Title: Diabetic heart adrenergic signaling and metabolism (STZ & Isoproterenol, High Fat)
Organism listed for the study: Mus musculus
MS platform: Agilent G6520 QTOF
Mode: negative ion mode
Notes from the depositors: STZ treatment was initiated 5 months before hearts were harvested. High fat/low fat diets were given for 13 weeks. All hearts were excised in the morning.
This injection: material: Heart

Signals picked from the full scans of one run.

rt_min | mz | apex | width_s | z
15.08 | 491.242 | 1.8e3 | 144 | -
15.10 | 530.290 | 1.5e3 | 82 | -
15.12 | 287.896 | 1.7e3 | 145 | -
15.15 | 473.253 | 1.7e3 | 13 | -
15.15 | 211.066 | 1.3e3 | 97 | -
15.18 | 459.285 | 1.4e3 | 12 | -
15.20 | 488.258 | 2.2e3 | 115 | -
15.20 | 490.267 | 1.3e3 | 14 | -
15.27 | 504.272 | 1.4e3 | 13 | -
15.28 | 214.902 | 1.5e3 | 6 | -
15.30 | 405.137 | 1.3e3 | 59 | -
15.37 | 310.885 | 1.9e3 | 102 | -
15.37 | 515.261 | 1.8e3 | 77 | -
15.43 | 287.895 | 2.0e3 | 48 | -
15.45 | 959.934 | 1.4e3 | 365 | -
15.48 | 490.270 | 1.3e3 | 17 | -
15.50 | 517.258 | 1.5e3 | 100 | -
15.51 | 617.319 | 1.5e3 | 211 | -
15.53 | 501.242 | 2.1e3 | 257 | -
15.53 | 505.254 | 1.4e3 | 52 | -
15.55 | 194.898 | 2.6e3 | 11 | -
15.56 | 462.245 | 1.6e3 | 15 | -
15.73 | 416.249 | 1.6e3 | 218 | -
15.78 | 517.253 | 1.3e3 | 9 | -
15.80 | 174.945 | 2.0e3 | 11 | -
15.80 | 364.221 | 1.3e3 | 18 | -
15.81 | 490.262 | 1.4e3 | 11 | -
15.83 | 435.262 | 2.3e3 | 213 | -
15.83 | 233.029 | 1.3e3 | 16 | -
15.91 | 449.268 | 3.5e3 | 448 | -
15.91 | 504.271 | 1.3e3 | 39 | -
15.95 | 116.950 | 1.5e3 | 32 | -
15.96 | 617.323 | 1.4e3 | 6 | -
15.96 | 505.252 | 1.3e3 | 16 | -
15.98 | 513.270 | 1.9e3 | 103 | -
16.00 | 472.228 | 1.3e3 | 62 | -
16.01 | 444.219 | 1.6e3 | 95 | -
16.04 | 462.250 | 1.7e3 | 34 | -
16.18 | 503.252 | 2.8e3 | 433 | -
16.19 | 581.341 | 2.5e3 | 375 | -
16.21 | 462.253 | 1.5e3 | 7 | -
16.23 | 364.219 | 1.6e3 | 318 | -
16.26 | 250.967 | 1.8e3 | 182 | -
16.36 | 433.274 | 9.6e3 | 446 | -
16.36 | 473.256 | 2.2e3 | 190 | -
16.38 | 477.249 | 1.4e3 | 23 | -
16.39 | 490.270 | 1.5e3 | 26 | -
16.44 | 347.070 | 1.4e3 | 10 | -
16.48 | 515.262 | 1.9e3 | 98 | -
16.51 | 194.897 | 3.0e3 | 40 | -
16.56 | 459.284 | 1.6e3 | 86 | -
16.61 | 194.897 | 2.9e3 | 67 | -
16.61 | 513.271 | 1.7e3 | 152 | -
16.71 | 490.265 | 1.5e3 | 28 | -
16.72 | 489.255 | 4.2e3 | 412 | -
16.74 | 366.868 | 1.4e3 | 67 | -
16.74 | 156.935 | 1.4e3 | 115 | -
16.77 | 310.885 | 2.3e3 | 96 | -
16.86 | 504.277 | 1.5e3 | 61 | -
16.87 | 491.239 | 1.3e3 | 7 | -
16.97 | 434.275 | 3.1e3 | 396 | -
16.97 | 347.074 | 1.6e3 | 88 | -
16.99 | 250.965 | 1.6e3 | 14 | -
17.04 | 473.253 | 1.7e3 | 12 | -
17.06 | 505.255 | 1.4e3 | 55 | -
17.06 | 617.319 | 1.3e3 | 172 | -
17.11 | 477.244 | 1.5e3 | 15 | -
17.12 | 462.250 | 2.1e3 | 156 | -
17.14 | 390.234 | 2.3e3 | 270 | -
17.16 | 473.254 | 2.0e3 | 30 | -
17.21 | 463.250 | 3.0e3 | 302 | -
17.21 | 459.282 | 1.5e3 | 40 | -
17.24 | 211.065 | 1.3e3 | 97 | -
17.26 | 491.243 | 1.6e3 | 109 | -
17.27 | 501.242 | 2.0e3 | 114 | -
17.29 | 176.034 | 1.3e3 | 31 | -
17.34 | 490.262 | 1.4e3 | 18 | -
17.35 | 444.219 | 1.5e3 | 113 | -
17.39 | 499.256 | 1.3e3 | 27 | -
17.40 | 450.293 | 1.6e3 | 13 | -
17.40 | 250.968 | 1.5e3 | 25 | -
17.45 | 490.270 | 1.4e3 | 33 | -
17.45 | 505.260 | 1.3e3 | 23 | -
17.49 | 487.259 | 6.6e3 | 425 | 1
17.54 | 477.248 | 1.8e3 | 5 | -
17.59 | 490.263 | 1.3e3 | 5 | -
17.62 | 530.294 | 1.5e3 | 109 | -
17.67 | 504.275 | 1.3e3 | 29 | -
17.69 | 250.966 | 1.5e3 | 63 | -
17.74 | 476.310 | 1.9e3 | 211 | -
17.77 | 194.901 | 2.4e3 | 7 | -
17.80 | 473.252 | 1.8e3 | 20 | -
17.82 | 249.022 | 1.7e3 | 57 | -
17.85 | 450.290 | 1.7e3 | 58 | -
17.85 | 490.258 | 1.4e3 | 12 | -
17.87 | 435.261 | 2.2e3 | 56 | -
17.89 | 505.256 | 1.4e3 | 11 | -
17.89 | 465.226 | 1.3e3 | 37 | -
17.90 | 198.942 | 2.4e3 | 252 | -
17.94 | 347.075 | 1.4e3 | 25 | -
17.95 | 477.243 | 1.3e3 | 32 | -
17.97 | 275.204 | 3.7e3 | 352 | -
18.00 | 407.260 | 9.7e3 | 379 | 1
18.00 | 461.249 | 6.2e3 | 414 | -
18.02 | 194.898 | 3.1e3 | 54 | -
18.03 | 1112.936 | 1.4e3 | 26 | -
18.05 | 444.223 | 1.3e3 | 7 | -
18.08 | 515.262 | 1.4e3 | 33 | -
18.18 | 504.277 | 1.3e3 | 32 | -
18.20 | 470.233 | 1.4e3 | 55 | -
18.23 | 473.255 | 1.7e3 | 19 | -
18.27 | 274.865 | 1.4e3 | 32 | -
18.27 | 272.871 | 1.3e3 | 11 | -
18.28 | 263.097 | 1.6e3 | 13 | -
18.37 | 339.016 | 1.6e3 | 71 | -
18.38 | 390.234 | 2.0e3 | 151 | -
18.40 | 450.294 | 1.7e3 | 8 | -
18.40 | 116.951 | 1.5e3 | 28 | -
18.45 | 205.058 | 1.5e3 | 10 | -
18.47 | 490.265 | 1.3e3 | 46 | -
18.50 | 249.021 | 1.5e3 | 12 | -
18.53 | 504.272 | 1.3e3 | 35 | -
18.55 | 435.263 | 1.7e3 | 8 | -
18.60 | 473.254 | 1.7e3 | 79 | -
18.60 | 530.295 | 1.4e3 | 55 | -
18.61 | 290.889 | 1.3e3 | 49 | -
18.63 | 488.255 | 1.8e3 | 10 | -
18.65 | 176.033 | 1.5e3 | 128 | -
18.65 | 515.258 | 1.3e3 | 25 | -
18.68 | 173.067 | 1.4e3 | 14 | -
18.68 | 250.966 | 1.3e3 | 24 | -
18.70 | 476.311 | 1.8e3 | 37 | -
18.73 | 187.085 | 3.1e3 | 11 | -
18.75 | 194.900 | 2.9e3 | 24 | -
18.81 | 435.263 | 1.8e3 | 12 | -
18.85 | 450.289 | 1.5e3 | 123 | -
18.90 | 287.895 | 2.8e3 | 208 | -
18.95 | 435.258 | 1.8e3 | 18 | -
18.96 | 294.872 | 1.3e3 | 54 | -
18.98 | 327.002 | 1.4e3 | 64 | -
19.00 | 462.249 | 1.6e3 | 28 | -
19.01 | 262.991 | 1.4e3 | 40 | -
19.03 | 194.899 | 3.3e3 | 31 | -
19.10 | 289.893 | 1.4e3 | 104 | -
19.16 | 501.240 | 1.4e3 | 41 | -
19.18 | 366.868 | 2.2e3 | 72 | -
19.21 | 289.895 | 1.5e3 | 9 | -
19.25 | 194.897 | 3.2e3 | 10 | -
19.26 | 118.933 | 1.5e3 | 9 | -
19.29 | 807.955 | 1.8e3 | 138 | -
19.31 | 476.309 | 1.5e3 | 83 | -
19.38 | 198.941 | 3.8e3 | 17 | -
19.38 | 463.249 | 2.3e3 | 93 | -
19.41 | 257.910 | 1.5e3 | 60 | -
19.44 | 194.901 | 2.9e3 | 9 | -
19.49 | 462.251 | 1.4e3 | 6 | -
19.53 | 503.252 | 1.9e3 | 67 | -
19.54 | 116.954 | 1.4e3 | 13 | -
19.54 | 274.037 | 1.3e3 | 48 | -
19.64 | 462.253 | 1.6e3 | 12 | -
19.66 | 247.030 | 1.9e3 | 5 | -
19.71 | 423.254 | 2.0e3 | 409 | -
19.76 | 116.951 | 1.4e3 | 7 | -
19.79 | 287.896 | 3.2e3 | 256 | -
19.81 | 233.910 | 7.3e3 | 660 | -
19.81 | 194.901 | 2.9e3 | 9 | -
19.81 | 416.249 | 1.3e3 | 100 | -
19.88 | 268.886 | 2.0e3 | 361 | -
19.92 | 121.021 | 2.5e3 | 9 | -
19.92 | 165.008 | 1.7e3 | 9 | -
19.92 | 176.034 | 1.4e3 | 37 | -
19.97 | 293.875 | 1.8e3 | 360 | -
20.01 | 289.894 | 1.8e3 | 67 | -
20.02 | 473.254 | 1.5e3 | 85 | -
20.07 | 290.890 | 1.5e3 | 61 | -
20.11 | 210.918 | 6.0e3 | 859 | -
20.14 | 462.254 | 1.4e3 | 17 | -
20.17 | 288.894 | 9.0e3 | 463 | -
20.27 | 234.908 | 6.4e3 | 682 | -
20.31 | 209.922 | 1.6e3 | 44 | -
20.36 | 194.899 | 3.5e3 | 9 | -
20.36 | 434.275 | 2.0e3 | 92 | -
20.39 | 286.896 | 1.9e4 | 667 | -
20.42 | 232.910 | 4.5e4 | 680 | -
20.47 | 176.035 | 1.3e3 | 11 | -
20.49 | 503.257 | 1.5e3 | 7 | -
20.52 | 364.870 | 4.7e3 | 465 | -
20.62 | 208.921 | 1.3e4 | 852 | -
20.62 | 807.956 | 1.6e3 | 193 | -
20.67 | 310.885 | 4.4e3 | 526 | -
20.72 | 116.920 | 2.4e3 | 26 | -
20.72 | 195.894 | 2.4e3 | 25 | -
20.74 | 272.867 | 7.0e3 | 28 | 1
20.75 | 196.891 | 3.8e3 | 153 | 1
20.75 | 350.842 | 2.1e3 | 21 | -
20.77 | 176.886 | 2.8e3 | 23 | -
20.77 | 350.840 | 1.6e3 | 8 | -
20.79 | 194.895 | 1.2e4 | 25 | -
20.79 | 176.033 | 1.6e3 | 149 | -
20.80 | 134.885 | 3.6e3 | 29 | -
20.80 | 116.952 | 2.2e3 | 105 | -
20.84 | 214.901 | 3.5e3 | 577 | -
20.84 | 463.247 | 1.7e3 | 22 | -
20.84 | 503.252 | 1.7e3 | 87 | -
20.84 | 136.882 | 1.7e3 | 24 | -
20.92 | 247.026 | 1.6e3 | 8 | -
20.92 | 311.888 | 1.5e3 | 108 | -
21.02 | 337.881 | 1.5e3 | 83 | -
21.02 | 476.311 | 1.3e3 | 10 | -
21.09 | 259.908 | 1.5e3 | 9 | -
21.15 | 209.921 | 1.6e3 | 116 | -
21.19 | 289.893 | 1.5e3 | 58 | -
21.25 | 292.875 | 7.5e3 | 566 | -
21.28 | 366.869 | 2.6e3 | 251 | -
21.37 | 408.258 | 1.4e3 | 15 | 1
21.40 | 290.888 | 1.3e3 | 103 | -
21.42 | 194.901 | 4.5e3 | 31 | -
21.73 | 289.894 | 1.4e3 | 126 | -
21.78 | 247.030 | 1.5e3 | 77 | -
21.85 | 489.254 | 1.6e3 | 69 | -
21.86 | 463.247 | 1.6e3 | 77 | -
21.90 | 233.029 | 1.5e3 | 10 | -
21.93 | 191.008 | 1.6e3 | 13 | -
21.96 | 314.888 | 1.4e3 | 50 | -
22.06 | 194.905 | 3.4e3 | 23 | -
22.06 | 370.849 | 1.8e3 | 430 | 1
22.18 | 294.874 | 1.7e3 | 287 | -
22.38 | 314.891 | 1.3e3 | 11 | -
22.48 | 194.909 | 2.9e3 | 9 | -
22.49 | 503.252 | 1.3e3 | 59 | -
22.51 | 233.030 | 1.7e3 | 25 | -
22.59 | 330.900 | 1.5e3 | 43 | 1
22.63 | 247.028 | 1.3e3 | 6 | -
22.66 | 338.875 | 1.6e3 | 10 | -
22.83 | 314.888 | 1.6e3 | 41 | -
22.93 | 489.255 | 1.3e3 | 29 | -
22.96 | 233.028 | 1.5e3 | 10 | -
22.99 | 293.877 | 1.4e3 | 13 | -
23.03 | 259.906 | 2.1e3 | 152 | -
23.03 | 461.250 | 1.8e3 | 81 | 1
23.64 | 318.869 | 1.5e3 | 142 | -
23.66 | 338.878 | 2.2e3 | 208 | -
23.90 | 194.917 | 3.2e3 | 16 | -
23.94 | 287.895 | 2.0e3 | 10 | -
23.99 | 230.902 | 1.6e3 | 121 | -
24.10 | 233.033 | 1.5e3 | 5 | -
24.20 | 980.978 | 2.2e4 | 500 | -
24.20 | 230.902 | 1.8e3 | 97 | -
24.39 | 194.916 | 2.9e3 | 25 | -
24.43 | 350.840 | 1.4e3 | 187 | 1
24.52 | 233.031 | 1.6e3 | 17 | -
24.53 | 380.884 | 1.4e3 | 59 | -
24.57 | 311.890 | 1.7e3 | 228 | -
24.67 | 194.912 | 2.9e3 | 12 | -
24.78 | 194.918 | 3.4e3 | 21 | -
24.78 | 461.251 | 1.8e3 | 79 | -
24.83 | 174.944 | 3.3e3 | 491 | -
24.83 | 352.839 | 1.8e3 | 371 | -
24.85 | 337.880 | 2.8e3 | 266 | -
25.00 | 194.913 | 2.5e3 | 5 | -
25.02 | 314.887 | 1.6e3 | 5 | -
25.03 | 380.881 | 1.3e3 | 60 | 1
25.05 | 233.032 | 1.7e3 | 12 | -
25.08 | 194.916 | 3.2e3 | 31 | -
25.11 | 233.027 | 1.6e3 | 12 | -
25.21 | 314.886 | 1.6e3 | 10 | -
25.23 | 965.960 | 2.2e3 | 531 | -
25.25 | 156.936 | 2.4e3 | 377 | -
25.28 | 233.031 | 1.4e3 | 7 | -
25.33 | 259.908 | 2.1e3 | 7 | -
25.35 | 395.847 | 1.6e3 | 218 | -
25.35 | 176.915 | 1.3e3 | 24 | -
25.36 | 979.976 | 9.7e4 | 495 | -
25.40 | 474.819 | 2.0e3 | 213 | -
25.50 | 154.936 | 2.0e4 | 524 | -
25.50 | 233.029 | 1.7e3 | 34 | -
25.53 | 294.873 | 1.4e3 | 109 | -
25.55 | 173.946 | 3.8e3 | 452 | -
25.56 | 314.888 | 1.7e3 | 85 | -
25.58 | 352.841 | 1.4e3 | 8 | -
25.60 | 257.909 | 2.9e3 | 337 | -
25.65 | 258.906 | 1.1e4 | 452 | -
25.65 | 262.990 | 3.8e3 | 234 | -
25.73 | 396.844 | 5.0e3 | 262 | -
25.73 | 260.904 | 1.8e3 | 299 | -
25.74 | 230.901 | 1.4e3 | 11 | -
25.78 | 194.915 | 3.2e3 | 37 | -
25.84 | 172.946 | 3.1e4 | 541 | -
25.86 | 335.884 | 2.7e3 | 265 | -
25.88 | 155.936 | 2.5e3 | 284 | -
25.89 | 230.902 | 1.4e3 | 39 | -
25.91 | 311.889 | 1.6e3 | 66 | -
25.94 | 336.880 | 9.8e3 | 295 | -
25.94 | 136.927 | 6.4e3 | 482 | -
25.96 | 330.901 | 1.9e3 | 216 | -
25.98 | 259.906 | 2.3e3 | 209 | -
25.98 | 440.850 | 2.0e3 | 243 | -
25.98 | 398.842 | 1.4e3 | 224 | -
26.03 | 338.878 | 2.2e3 | 57 | -
26.03 | 397.844 | 1.7e3 | 231 | -
26.04 | 312.890 | 4.1e3 | 346 | -
26.06 | 198.942 | 2.9e3 | 359 | -
26.11 | 293.874 | 1.8e3 | 155 | -
26.16 | 194.917 | 2.9e3 | 6 | -
26.16 | 318.868 | 1.5e3 | 97 | -
26.28 | 275.090 | 1.4e3 | 44 | -
26.33 | 294.873 | 1.3e3 | 27 | -
26.34 | 194.905 | 3.3e3 | 5 | -
26.39 | 434.268 | 1.9e3 | 12 | -
26.42 | 432.243 | 3.3e3 | 16 | -
26.42 | 448.244 | 1.7e3 | 14 | -
26.42 | 574.287 | 1.6e3 | 11 | -
26.42 | 474.250 | 1.5e3 | 4 | -
26.42 | 504.263 | 1.3e3 | 8 | -
26.42 | 634.318 | 1.3e3 | 11 | -
26.44 | 473.260 | 2.5e3 | 50 | -
26.44 | 475.277 | 2.4e3 | 31 | -
26.44 | 446.247 | 1.7e3 | 10 | -
26.44 | 486.232 | 1.6e3 | 20 | -
26.44 | 639.292 | 1.3e3 | 8 | -
26.44 | 593.303 | 1.3e3 | 11 | -
26.44 | 418.223 | 1.3e3 | 58 | -
26.46 | 501.247 | 2.4e3 | 44 | -
26.46 | 529.266 | 2.0e3 | 23 | -
26.46 | 651.327 | 1.7e3 | 15 | -
26.46 | 527.250 | 1.5e3 | 14 | -
26.46 | 590.308 | 1.5e3 | 11 | -
26.46 | 565.294 | 1.5e3 | 12 | -
26.46 | 606.310 | 1.4e3 | 11 | -
26.46 | 209.921 | 1.4e3 | 96 | -
26.46 | 605.310 | 1.4e3 | 26 | -
26.46 | 472.234 | 1.4e3 | 8 | -
26.46 | 564.311 | 1.3e3 | 18 | -
26.47 | 707.335 | 1.4e3 | 12 | -
26.47 | 530.280 | 1.3e3 | 11 | -
26.47 | 648.317 | 1.3e3 | 16 | -
26.49 | 635.330 | 3.2e3 | 32 | 1
26.49 | 645.319 | 2.4e3 | 8 | 1
26.49 | 608.345 | 2.0e3 | 22 | -
26.49 | 717.345 | 1.6e3 | 6 | -
26.49 | 592.299 | 1.5e3 | 18 | -
26.49 | 633.333 | 1.5e3 | 20 | -
26.49 | 626.302 | 1.5e3 | 8 | -
26.49 | 623.325 | 1.3e3 | 23 | -
26.51 | 607.353 | 4.2e3 | 23 | -
26.51 | 617.321 | 3.6e3 | 33 | -
26.51 | 661.341 | 3.0e3 | 22 | -
26.51 | 663.324 | 2.5e3 | 30 | -
26.51 | 657.317 | 2.2e3 | 15 | 1
26.51 | 618.316 | 2.2e3 | 25 | -
26.51 | 674.330 | 2.0e3 | 12 | -
26.51 | 662.335 | 2.0e3 | 18 | -
26.51 | 683.322 | 2.0e3 | 18 | -
26.51 | 462.248 | 1.8e3 | 18 | -
26.51 | 725.351 | 1.7e3 | 22 | -
26.51 | 621.314 | 1.6e3 | 24 | -
26.51 | 600.293 | 1.6e3 | 19 | -
26.51 | 649.324 | 1.5e3 | 14 | -
26.51 | 669.330 | 1.5e3 | 21 | -
26.51 | 679.328 | 1.5e3 | 23 | -
26.51 | 723.332 | 1.4e3 | 19 | -
26.51 | 575.281 | 1.4e3 | 20 | -
26.51 | 687.335 | 1.4e3 | 14 | -
26.51 | 677.325 | 1.4e3 | 25 | -
26.51 | 445.239 | 1.3e3 | 8 | -
26.51 | 676.322 | 1.3e3 | 12 | -
26.52 | 501.240 | 2.2e3 | 7 | -
26.52 | 715.340 | 2.2e3 | 16 | -
26.52 | 713.333 | 2.0e3 | 10 | -
26.52 | 691.334 | 1.8e3 | 17 | -
26.52 | 698.324 | 1.8e3 | 17 | -
26.52 | 740.341 | 1.6e3 | 10 | -
26.52 | 681.320 | 1.6e3 | 20 | -
26.52 | 693.327 | 1.6e3 | 9 | 1
26.52 | 644.320 | 1.6e3 | 10 | -
26.52 | 174.047 | 1.5e3 | 67 | -
26.52 | 505.253 | 1.4e3 | 18 | -
26.52 | 731.340 | 1.4e3 | 24 | 1
26.52 | 620.310 | 1.4e3 | 15 | -
26.52 | 647.329 | 1.4e3 | 10 | -
26.52 | 743.342 | 1.3e3 | 9 | -
26.52 | 710.325 | 1.3e3 | 26 | -
26.52 | 474.258 | 1.3e3 | 14 | -
26.52 | 692.329 | 1.3e3 | 11 | -
26.54 | 643.333 | 3.4e3 | 25 | 1
26.54 | 416.249 | 2.6e3 | 59 | -
26.54 | 671.313 | 2.4e3 | 31 | 1
26.54 | 619.316 | 2.1e3 | 27 | -
26.54 | 515.259 | 2.0e3 | 25 | -
26.54 | 739.339 | 1.9e3 | 20 | -
26.54 | 685.320 | 1.7e3 | 12 | -
26.54 | 656.312 | 1.6e3 | 7 | -
26.54 | 609.321 | 1.6e3 | 14 | -
26.54 | 642.300 | 1.6e3 | 8 | -
26.54 | 809.398 | 1.6e3 | 8 | -
26.54 | 659.324 | 1.6e3 | 17 | -
26.54 | 736.335 | 1.5e3 | 18 | -
26.54 | 530.287 | 1.5e3 | 6 | -
26.54 | 807.354 | 1.4e3 | 9 | -
26.54 | 741.344 | 1.4e3 | 21 | -
